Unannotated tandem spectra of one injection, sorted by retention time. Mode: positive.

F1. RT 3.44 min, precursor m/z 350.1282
350.1279 : 3.7%
345.1217 : 7.8%
332.1163 : 4.5%
327.1116 : 88.6%
309.1010 : 100.0%
309.0457 : 3.9%
301.1324 : 10.4%
291.0908 : 4.2%
283.1219 : 30.5%
265.1107 : 4.8%
252.1599 : 3.3%
122.8546 : 2.8%
109.0466 : 3.5%
107.1169 : 3.0%

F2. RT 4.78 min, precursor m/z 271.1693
271.1673 : 100.0%
253.1595 : 37.5%
229.1593 : 48.8%
213.1277 : 91.4%
211.1484 : 28.6%
209.1328 : 46.3%
195.1167 : 43.3%
187.1118 : 54.2%
185.1321 : 33.0%
183.1174 : 27.1%
157.1012 : 40.2%
145.1013 : 85.7%
135.0804 : 24.9%
109.0650 : 69.9%

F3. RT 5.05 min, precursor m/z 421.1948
421.1963 : 100.0%
389.1722 : 19.0%
380.1842 : 29.9%
363.1950 : 5.4%
357.9289 : 2.5%
322.8888 : 2.7%
216.9232 : 3.7%
158.9639 : 3.9%
133.1000 : 2.6%
119.8761 : 2.7%
103.0008 : 2.8%
90.9765 : 4.1%
81.0575 : 2.4%

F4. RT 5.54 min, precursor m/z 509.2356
509.2356 : 100.0%
423.1956 : 2.9%
409.1833 : 16.0%
402.8274 : 1.9%
345.0443 : 1.4%
323.1471 : 15.6%
309.1313 : 30.1%
223.0942 : 16.1%
209.0780 : 11.9%
150.0247 : 1.5%
145.8889 : 1.4%
138.0198 : 1.3%
99.9035 : 1.2%
84.9793 : 1.5%

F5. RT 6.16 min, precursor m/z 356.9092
331.6779 : 3.1%
319.1360 : 2.7%
288.9216 : 27.3%
220.9351 : 78.9%
158.9642 : 4.3%
96.0560 : 3.0%
90.9768 : 100.0%

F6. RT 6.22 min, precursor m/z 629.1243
606.1115 : 13.1%
588.0969 : 8.5%
583.0926 : 100.0%
565.0807 : 66.7%
547.0720 : 68.8%
529.0607 : 72.0%
519.0797 : 10.8%
288.9206 : 8.9%
225.9315 : 5.4%
202.0549 : 5.2%
151.8689 : 4.9%

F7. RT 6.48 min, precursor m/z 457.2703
457.2723 : 100.0%
411.2673 : 9.3%
319.1678 : 14.7%
303.1357 : 14.2%
169.0848 : 4.1%
81.0700 : 3.6%

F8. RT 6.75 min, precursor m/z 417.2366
417.2392 : 100.0%
173.9089 : 6.0%
137.9540 : 6.5%
133.0650 : 10.3%
121.1014 : 5.8%
109.0649 : 8.4%
90.9766 : 10.7%
82.9454 : 7.2%

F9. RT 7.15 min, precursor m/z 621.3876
621.3867 : 100.0%
603.3831 : 9.3%
418.3656 : 4.5%
347.1990 : 18.2%
333.1844 : 7.4%
296.1754 : 20.9%
281.1502 : 26.0%
257.7930 : 4.6%
253.1573 : 4.7%
241.2220 : 4.0%
239.1407 : 12.1%
211.1093 : 5.0%
185.0944 : 7.1%
145.9835 : 3.7%

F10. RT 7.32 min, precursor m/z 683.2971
683.3062 : 48.2%
665.2971 : 100.0%
651.2819 : 30.8%
638.3063 : 8.6%
633.2726 : 22.7%
605.2748 : 52.1%
601.2485 : 15.7%
587.2673 : 13.4%
582.2464 : 10.1%
573.2498 : 36.1%
531.2414 : 13.5%
515.2440 : 11.4%
485.2343 : 18.4%
473.2339 : 19.2%

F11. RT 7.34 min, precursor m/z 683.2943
665.2985 : 100.0%
651.2845 : 32.2%
633.2715 : 25.7%
615.2650 : 10.3%
605.2773 : 61.6%
601.2440 : 16.1%
587.2679 : 15.0%
573.2489 : 33.3%
531.2394 : 12.2%
515.2442 : 9.2%
503.2458 : 8.6%
485.2333 : 14.9%
473.2329 : 22.4%
459.2174 : 7.4%

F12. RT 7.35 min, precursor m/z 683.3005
683.3055 : 48.0%
665.2969 : 100.0%
651.2767 : 28.4%
647.2907 : 9.7%
633.2697 : 23.9%
605.2750 : 55.6%
601.2464 : 21.5%
587.2621 : 10.4%
573.2505 : 41.6%
515.2452 : 19.4%
513.2264 : 8.7%
485.2328 : 16.2%
473.2329 : 23.1%
459.2183 : 15.2%

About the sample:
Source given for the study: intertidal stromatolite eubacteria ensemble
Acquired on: Q Exactive
Preparation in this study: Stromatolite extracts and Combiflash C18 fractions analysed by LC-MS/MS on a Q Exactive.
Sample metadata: setting: intertidal pool
Title: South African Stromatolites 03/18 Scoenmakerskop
